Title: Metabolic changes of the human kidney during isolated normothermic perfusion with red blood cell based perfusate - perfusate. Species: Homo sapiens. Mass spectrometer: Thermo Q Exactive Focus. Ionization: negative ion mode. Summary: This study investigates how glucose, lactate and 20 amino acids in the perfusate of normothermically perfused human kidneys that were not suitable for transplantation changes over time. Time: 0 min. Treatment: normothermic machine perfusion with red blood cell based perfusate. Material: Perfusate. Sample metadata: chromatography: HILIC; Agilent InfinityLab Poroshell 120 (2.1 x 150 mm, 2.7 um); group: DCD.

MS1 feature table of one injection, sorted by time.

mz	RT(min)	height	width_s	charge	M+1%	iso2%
127.897	1.58	4.4e4	17	-	-	-
116.071	1.59	5.2e4	19	-	-	-
179.918	1.60	1.0e5	21	-	-	-
156.912	1.60	4.3e4	5	-	-	-
196.902	1.60	3.8e4	7	-	-	-
140.919	1.60	4.3e4	6	-	-	-
368.081	1.61	1.6e5	15	-	-	-
185.996	1.61	3.9e4	15	-	-	-
186.973	1.61	3.4e4	12	-	-	-
146.024	1.61	3.3e4	5	-	-	-
227.041	1.61	1.3e5	14	-	-	-
199.823	1.61	5.7e4	7	-	-	-
95.025	1.62	5.9e4	13	-	-	-
123.012	1.62	5.6e4	12	-	-	-
447.347	1.62	3.2e4	2	-	-	-
187.061	1.62	3.2e4	5	-	-	-
178.815	1.62	2.3e5	10	-	-	-
143.071	1.62	9.9e4	6	-	-	-
197.115	1.62	5.6e4	6	-	-	-
157.005	1.62	4.9e4	6	-	-	-
207.120	1.62	3.2e4	3	-	-	-
556.154	1.62	3.2e4	2	-	-	-
189.113	1.63	1.7e5	8	-	-	-
103.040	1.63	1.5e5	18	-	-	-
309.156	1.63	1.3e5	5	-	-	-
241.084	1.63	7.0e4	5	-	-	-
398.486	1.63	5.6e4	6	-	-	-
147.066	1.63	5.5e4	3	-	-	-
144.064	1.63	4.9e4	7	-	-	-
294.182	1.63	4.2e4	6	-	-	-
111.000	1.63	3.5e4	7	-	-	-
152.986	1.63	3.2e4	4	-	-	-
521.082	1.63	3.1e4	2	-	-	-
271.119	1.63	3.1e4	3	-	-	-
113.024	1.63	3.0e4	16	-	-	-
146.908	1.64	1.5e5	12	-	-	-
211.094	1.64	1.0e5	6	-	-	-
130.059	1.64	5.9e4	13	-	-	-
253.111	1.64	5.6e4	4	-	-	-
144.157	1.64	5.3e4	6	-	-	-
285.064	1.64	3.9e4	6	-	-	-
141.092	1.64	3.9e4	5	-	-	-
316.257	1.64	3.9e4	2	-	-	-
315.041	1.64	3.2e4	3	-	-	-
141.056	1.64	3.1e4	4	-	-	-
201.822	1.64	9.7e4	6	-	-	-
235.973	1.64	9.2e4	15	-	-	-
159.102	1.64	8.7e4	14	-	-	-
173.072	1.64	7.8e4	19	-	-	-
348.104	1.64	6.8e4	10	-	-	-
161.071	1.64	5.0e4	11	-	-	-
383.174	1.64	4.0e4	3	-	-	-
219.875	1.64	4.0e4	11	-	-	-
169.849	1.64	3.8e4	9	-	-	-
242.038	1.64	3.7e4	6	-	-	-
424.076	1.64	3.5e4	11	-	-	-
257.139	1.64	3.4e4	7	-	-	-
311.135	1.64	3.3e4	5	-	-	-
577.135	1.64	3.2e4	4	-	-	-
292.115	1.64	3.2e4	5	-	-	-
91.022	1.65	1.1e5	2	-	-	-
217.878	1.65	1.1e5	12	-	-	-
309.204	1.65	9.3e4	4	-	-	-
185.082	1.65	7.7e4	16	-	-	-
154.947	1.65	4.9e4	13	-	-	-
159.066	1.65	4.5e4	9	-	-	-
163.008	1.65	4.4e4	22	-	-	-
254.961	1.65	3.9e4	9	-	-	-
168.019	1.65	3.6e4	5	-	-	-
197.081	1.65	3.4e4	5	-	-	-
227.092	1.65	3.0e4	4	-	-	-
244.897	1.65	1.0e5	10	-	-	-
273.134	1.65	3.7e4	6	-	-	-
119.069	1.65	3.5e4	15	-	-	-
211.786	1.65	3.4e4	9	-	-	-
203.819	1.65	3.3e4	5	-	-	-
172.106	1.65	3.2e4	7	-	-	-
146.024	1.65	3.1e4	4	-	-	-
176.817	1.66	1.4e5	15	-	-	-
113.022	1.66	1.1e5	15	-	-	-
287.082	1.66	9.5e4	7	-	-	-
114.019	1.66	5.4e4	14	-	-	-
197.031	1.66	4.2e4	7	-	-	-
115.040	1.66	1.8e5	22	-	-	-
204.132	1.66	1.6e5	8	-	-	-
332.083	1.66	1.1e5	17	-	-	-
360.115	1.66	1.1e5	14	-	-	-
150.989	1.66	3.8e4	7	-	-	-
450.084	1.66	3.3e4	3	-	-	-
224.096	1.66	3.1e4	13	-	-	-
428.102	1.67	9.1e4	14	-	-	-
181.009	1.67	6.9e4	12	-	-	-
300.094	1.67	5.2e4	10	-	-	-
156.945	1.67	3.8e4	4	-	-	-
153.019	1.67	3.6e4	3	-	-	-
615.174	1.67	3.3e4	11	-	-	-
267.232	1.67	3.1e4	2	-	-	-
305.198	1.67	3.1e4	3	-	-	-
130.992	1.67	3.0e4	14	-	-	-
301.165	1.67	3.0e4	4	-	-	-
115.004	1.67	2.2e5	7	-	-	-
168.999	1.67	1.1e5	6	-	-	-
185.045	1.67	8.5e4	18	-	-	-
85.029	1.67	6.1e4	21	-	-	-
148.906	1.67	3.7e4	4	-	-	-
315.181	1.67	3.0e4	7	-	-	-
236.971	1.68	1.1e5	18	-	-	-
180.813	1.68	1.0e5	11	-	-	-
145.086	1.68	3.8e4	5	-	-	-
343.212	1.68	3.7e4	5	-	-	-
103.004	1.68	3.0e4	6	-	-	-
130.087	1.69	9.8e4	26	-	-	-
91.022	1.69	8.5e4	2	-	-	-
92.034	1.69	8.4e4	34	-	-	-
140.920	1.69	4.2e4	11	-	-	-
125.061	1.69	3.5e4	6	-	-	-
105.019	1.69	5.7e4	11	-	-	-
156.912	1.69	4.1e4	7	-	-	-
101.981	1.69	3.6e4	12	-	-	-
163.076	1.69	3.3e4	8	-	-	-
245.139	1.69	3.2e4	4	-	-	-
147.066	1.70	3.5e4	5	-	-	-
155.108	1.70	2.9e4	3	-	-	-
234.976	1.70	2.6e5	18	-	-	-
129.019	1.70	2.2e5	22	-	-	-
127.001	1.70	2.0e5	17	-	-	-
223.019	1.70	5.9e4	6	-	-	-
213.784	1.70	4.9e4	12	-	-	-
156.944	1.70	3.1e4	13	-	-	-
155.035	1.70	3.0e4	15	-	-	-
156.990	1.71	2.2e5	21	-	-	-
190.859	1.71	1.5e5	10	-	-	-
192.856	1.71	9.4e4	10	-	-	-
131.071	1.71	8.1e4	9	-	-	-
169.025	1.71	3.1e4	4	-	-	-
115.003	1.71	1.9e5	2	-	-	-
242.176	1.72	1.5e5	7	-	-	-
127.040	1.72	4.5e4	11	-	-	-
144.866	1.72	3.3e4	5	-	-	-
171.831	1.73	1.5e5	9	-	-	-
344.037	1.73	7.0e4	7	-	-	-
91.022	1.73	5.0e4	8	-	-	-
167.837	1.73	2.4e5	9	-	-	-
164.056	1.73	5.3e4	17	-	-	-
123.027	1.73	3.9e4	7	-	-	-
243.135	1.73	3.9e4	18	-	-	-
208.934	1.73	3.9e4	6	-	-	-
145.865	1.73	3.8e4	6	-	-	-
119.000	1.73	3.2e4	18	-	-	-
215.781	1.73	3.2e4	14	-	-	-
136.863	1.74	1.8e5	11	-	-	-
229.119	1.74	7.0e4	13	-	-	-
105.019	1.74	5.0e4	2	-	-	-
173.829	1.74	4.0e4	7	-	-	-
292.115	1.74	3.2e4	8	-	-	-
165.837	1.74	1.3e5	12	-	-	-
121.039	1.74	9.6e4	33	-	-	-
195.851	1.74	6.0e4	8	-	-	-
404.058	1.74	3.2e4	6	-	-	-
220.873	1.75	1.5e5	6	-	-	-
143.868	1.76	6.0e4	6	-	-	-
143.059	1.77	9.2e4	2	-	-	-
143.063	1.77	2.4e5	3	-	-	-
115.004	1.77	1.9e5	6	-	-	-
237.804	1.77	5.3e4	5	-	-	-
156.944	1.77	3.0e4	7	-	-	-
143.155	1.78	2.3e5	2	-	-	-
235.808	1.78	7.7e4	7	-	-	-
259.936	1.78	3.2e4	13	-	-	-
143.072	1.78	6.6e4	6	-	-	-
233.810	1.78	5.9e4	7	-	-	-
209.949	1.78	5.3e4	6	-	-	-
146.025	1.78	3.1e4	2	-	-	-
180.842	1.79	8.3e4	18	-	-	-
134.852	1.79	3.6e4	9	-	-	-
178.844	1.80	8.0e4	10	-	-	-
210.786	1.81	3.8e4	7	-	-	-
153.991	1.81	3.9e4	14	-	-	-
134.936	1.81	3.8e4	7	-	-	-
143.072	1.82	7.6e4	7	-	-	-
208.789	1.82	5.2e4	10	-	-	-
138.890	1.84	6.8e4	9	-	-	-
180.078	1.84	4.9e4	8	-	-	-
206.792	1.84	3.5e4	8	-	-	-
333.131	1.85	3.4e4	8	-	-	-
139.017	1.85	3.1e4	11	-	-	-
155.866	1.85	8.1e4	7	-	-	-
149.108	1.86	2.0e5	10	1	12	-
153.868	1.86	1.3e5	7	-	-	-
165.894	1.86	7.2e4	8	-	-	-
235.120	1.86	5.7e4	13	-	-	-
174.103	1.86	3.1e4	5	-	-	-
208.921	1.86	9.6e4	8	-	-	-
407.033	1.86	5.7e4	11	-	-	-
319.152	1.86	4.3e4	11	-	-	-
192.077	1.86	3.3e4	17	-	-	-
210.088	1.87	1.3e5	9	-	-	-
160.954	1.87	7.2e4	11	-	-	-
121.944	1.88	1.6e5	17	-	-	-
163.896	1.88	7.6e4	9	-	-	-
